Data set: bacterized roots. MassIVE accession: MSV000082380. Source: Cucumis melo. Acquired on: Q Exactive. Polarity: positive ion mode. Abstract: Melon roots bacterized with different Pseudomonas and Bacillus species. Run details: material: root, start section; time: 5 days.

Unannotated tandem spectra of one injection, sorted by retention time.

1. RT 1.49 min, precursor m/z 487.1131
84.9599   9, 98.9755   12, 107.0493   100, 110.0295   2, 116.9859   2, 128.9858   2, 143.0018   3, 150.9917   4, 160.9760   4, 170.9970   11, 174.9917   10, 177.0062   2, 178.9868   4, 181.0169   4, 189.0069   5, 191.0228   3, 193.0019   25, 193.8759   2, 201.0071   9, 211.0117   3, 217.0009   3, 219.0180   62, 229.0033   3, 237.0281   39, 239.0237   4, 247.0124   8, 254.1556   2, 259.0124   2, 277.0231   60, 295.0332   58, 307.0471   3, 325.0590   2, 383.0652   60, 395.1050   3, 441.1044   4

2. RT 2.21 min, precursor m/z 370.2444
89.0598   17, 107.0702   25, 163.1329   100, 169.0385   4, 370.2448   10

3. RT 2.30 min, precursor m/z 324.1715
107.0493   97, 112.0870   100, 218.1291   32, 324.1729   5

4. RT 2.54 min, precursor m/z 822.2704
140.0685   23, 143.0354   2, 234.8697   3, 241.0722   100, 279.6916   3, 403.1273   30, 419.4420   4, 583.5967   3, 688.0786   3

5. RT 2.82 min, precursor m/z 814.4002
93.9367   5, 173.1593   6, 177.1133   6, 253.1754   6, 276.1262   6, 351.1422   46, 683.3437   55, 708.9070   9, 726.3839   26, 814.3973   100

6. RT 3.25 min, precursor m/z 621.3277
86.9076   5, 97.0649   12, 109.1008   7, 110.0309   5, 111.0802   10, 123.0796   7, 149.0233   12, 149.0970   7, 150.0273   8, 174.0585   10, 179.0479   7, 224.1551   5, 317.6833   6, 326.0013   5, 326.2187   8, 464.2839   8, 481.2941   13, 482.3011   10, 517.6756   7, 571.0064   6, 603.3190   8, 621.3313   100

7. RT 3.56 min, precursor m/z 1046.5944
86.0426   4, 125.8457   5, 152.0320   97, 154.0731   5, 176.0797   11, 181.9731   5, 220.0696   85, 315.6613   5, 386.4337   5, 521.2891   22, 606.3404   23, 718.3677   100, 941.0650   5

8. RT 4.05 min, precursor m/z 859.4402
111.0811   3, 171.0562   3, 281.0943   4, 299.1034   20, 301.1193   100, 333.1810   2, 359.1272   3, 475.0237   2, 597.3021   3, 799.4155   42, 859.4378   40

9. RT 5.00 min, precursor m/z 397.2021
113.8774   3, 119.0857   100, 133.0649   36, 148.0561   3, 169.0265   8, 277.7917   3, 285.2417   4, 317.1804   4, 379.3148   25

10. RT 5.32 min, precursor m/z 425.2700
81.0702   4, 83.0857   3, 85.1014   5, 95.0856   7, 97.1011   2, 109.1013   4, 113.0000   45, 169.0263   100, 187.0369   3, 313.2738   37

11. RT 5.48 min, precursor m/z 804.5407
81.0702   2, 86.0967   24, 95.0856   2, 124.9999   5, 146.9819   27, 184.0735   100, 621.4875   15, 745.4763   8, 804.5488   6

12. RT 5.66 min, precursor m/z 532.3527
91.0543   3, 107.0848   2, 119.0856   100, 120.0889   33, 133.0651   15, 134.0681   3, 263.0465   3, 319.1094   12, 375.1723   36, 431.2345   16, 487.2984   11, 532.3558   10

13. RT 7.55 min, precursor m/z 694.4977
327.0780   16, 383.1420   41, 439.2030   69, 495.2664   100, 551.3290   60, 596.4641   3, 607.3892   53, 663.4526   39

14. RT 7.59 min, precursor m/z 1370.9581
160.8260   5, 383.1405   12, 388.7991   6, 439.2030   32, 489.1760   6, 495.2671   67, 551.3284   46, 559.0537   7, 607.3935   63, 663.4539   100, 778.2362   6, 1172.1473   7, 1249.4249   7

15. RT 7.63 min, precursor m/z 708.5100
95.0859   2, 134.9821   4, 327.0786   11, 383.1418   24, 439.2036   50, 490.2429   2, 495.2663   100, 551.3284   69, 558.0580   2, 574.4897   2, 579.5250   2, 596.4736   9, 607.3917   77, 663.4554   59
